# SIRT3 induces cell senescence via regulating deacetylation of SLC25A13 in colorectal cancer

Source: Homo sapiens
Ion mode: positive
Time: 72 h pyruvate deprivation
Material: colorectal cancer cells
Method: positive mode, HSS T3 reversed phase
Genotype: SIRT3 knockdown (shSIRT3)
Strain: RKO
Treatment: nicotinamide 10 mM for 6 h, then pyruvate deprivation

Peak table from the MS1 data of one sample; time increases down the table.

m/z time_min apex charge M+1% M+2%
518.6703 1.29 5.4e5 - - -
444.6711 1.29 5.3e5 - - -
98.0213 1.29 5.1e5 - - -
169.0576 1.30 5.8e6 - - -
122.0808 1.30 5.7e6 - - -
134.0183 1.30 5.3e6 - - -
150.0131 1.30 4.9e6 - - -
432.6914 1.30 4.4e6 - - -
337.9034 1.30 4.4e6 - - -
238.0438 1.30 3.9e6 - - -
128.0314 1.30 3.7e6 - - -
155.0420 1.30 3.6e6 - - -
150.0754 1.30 3.5e6 - - -
188.1749 1.30 2.8e6 - - -
207.9712 1.30 2.8e6 - - -
169.9850 1.30 2.8e6 - - -
490.6497 1.30 2.7e6 - - -
434.6885 1.30 2.7e6 - - -
260.0257 1.30 2.6e6 - - -
428.6973 1.30 2.5e6 - - -
397.8587 1.30 2.4e6 - - -
376.7300 1.30 2.3e6 - - -
177.0238 1.30 1.9e6 - - -
390.7069 1.30 1.8e6 - - -
492.6468 1.30 1.8e6 - - -
148.0031 1.30 1.7e6 - - -
448.6653 1.30 1.6e6 - - -
608.5627 1.30 1.5e6 - - -
606.5657 1.30 1.5e6 - - -
145.9845 1.30 1.4e6 - - -
782.4367 1.30 1.3e6 - - -
154.0468 1.30 1.3e6 - - -
320.2163 1.30 1.3e6 - - -
546.6103 1.30 1.3e6 - - -
504.6268 1.30 1.2e6 - - -
550.6048 1.30 1.1e6 - - -
506.6237 1.30 1.1e6 - - -
356.7749 1.30 1.0e6 - - -
325.8847 1.30 9.9e5 - - -
378.7747 1.30 8.7e5 - - -
